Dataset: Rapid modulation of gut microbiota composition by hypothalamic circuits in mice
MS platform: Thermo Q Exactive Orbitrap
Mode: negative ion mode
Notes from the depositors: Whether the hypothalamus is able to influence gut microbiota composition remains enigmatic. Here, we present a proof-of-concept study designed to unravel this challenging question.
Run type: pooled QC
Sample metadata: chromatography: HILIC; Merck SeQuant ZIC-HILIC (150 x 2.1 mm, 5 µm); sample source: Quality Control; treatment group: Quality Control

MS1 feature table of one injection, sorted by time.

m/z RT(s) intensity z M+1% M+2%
249.8921 1442 3.2e4 - - -
313.2383 1442 2.9e4 - - -
137.0255 1445 7.4e4 - - -
102.0205 1445 5.8e4 - - -
182.9009 1445 4.3e4 - - -
197.9069 1445 3.2e4 - - -
330.8993 1445 2.9e4 - - -
270.9350 1448 4.8e4 - - -
194.1041 1448 4.8e4 - - -
188.8586 1448 3.3e4 - - -
137.0467 1448 2.6e4 - - -
115.0413 1452 7.6e4 - - -
244.9853 1452 2.2e4 - - -
117.0571 1455 7.3e4 - - -
142.9973 1455 5.1e4 - - -
135.9722 1455 3.5e4 - - -
245.9037 1455 2.7e4 - - -
187.8727 1458 4.7e4 - - -
179.0572 1458 4.7e4 - - -
246.8947 1458 2.9e4 - - -
220.9624 1458 2.7e4 - - -
127.0161 1461 1.7e5 - - -
191.8630 1461 4.2e4 - - -
138.8614 1461 3.8e4 - - -
244.8966 1461 3.6e4 - - -
139.0049 1461 2.6e4 - - -
91.0283 1464 3.6e5 - - -
303.2328 1464 1.9e5 - - -
327.2331 1464 6.0e4 - - -
182.9826 1468 1.0e5 - - -
107.9951 1468 6.3e4 - - -
117.9299 1468 4.9e4 - - -
68.9957 1471 4.0e5 - - -
91.0276 1471 3.9e5 - - -
182.9990 1471 9.8e4 - - -
277.9062 1471 3.9e4 - - -
182.9203 1471 3.9e4 - - -
224.0416 1474 2.8e4 - - -
229.0058 1477 7.3e4 - - -
137.0369 1477 4.9e4 - - -
147.0310 1477 3.9e4 - - -
190.8557 1477 3.1e4 - - -
374.8803 1477 2.6e4 - - -
122.0260 1480 1.5e5 - - -
343.8939 1480 3.8e4 - - -
114.0208 1480 3.4e4 - - -
333.9384 1480 2.3e4 - - -
140.0366 1484 4.0e4 - - -
132.0678 1484 3.8e4 - - -
329.2700 1484 2.7e4 - - -
91.0273 1487 3.4e5 - - -
165.8377 1487 3.7e4 - - -
90.9941 1490 1.2e5 - - -
131.0725 1490 1.2e5 - - -
146.9731 1490 7.1e4 - - -
247.9173 1490 2.9e4 - - -
228.9991 1493 1.5e5 - - -
182.9977 1493 1.3e5 - - -
211.9142 1493 1.3e5 - - -
92.0351 1493 1.0e5 - - -
229.0059 1493 7.8e4 - - -
141.0318 1493 3.6e4 - - -
90.9804 1497 3.0e5 - - -
188.8623 1497 2.9e5 - - -
148.0450 1497 8.2e4 - - -
225.9270 1497 7.3e4 - - -
82.9464 1497 6.7e4 - - -
187.8697 1497 6.6e4 - - -
192.8563 1497 5.1e4 - - -
84.9436 1497 4.5e4 - - -
183.0552 1497 3.1e4 - - -
237.9504 1497 2.5e4 - - -
75.0090 1500 4.5e5 - - -
195.8559 1500 1.4e5 - - -
187.8705 1500 8.9e4 - - -
174.8297 1500 6.0e4 - - -
84.0096 1500 3.0e4 - - -
90.9809 1503 3.4e5 - - -
123.0628 1503 3.3e4 - - -
163.9145 1503 2.8e4 - - -
172.9864 1503 2.8e4 - - -
157.9717 1506 3.6e4 - - -
173.0576 1506 3.2e4 - - -
145.0882 1506 2.9e4 - - -
91.0270 1509 3.4e5 - - -
265.9503 1513 7.3e4 - - -
213.9172 1513 6.6e4 - - -
163.9299 1513 5.0e4 - - -
103.0048 1513 3.8e4 - - -
332.8951 1513 3.8e4 - - -
242.8994 1513 2.5e4 - - -
61.9899 1516 4.1e4 - - -
255.9218 1516 3.4e4 - - -
148.9812 1519 2.9e4 - - -
112.0416 1522 4.8e4 - - -
191.9294 1525 4.2e4 - - -
129.9375 1525 3.7e4 - - -
228.0647 1525 3.2e4 - - -
140.0365 1525 2.6e4 - - -
68.9958 1529 4.6e5 - - -
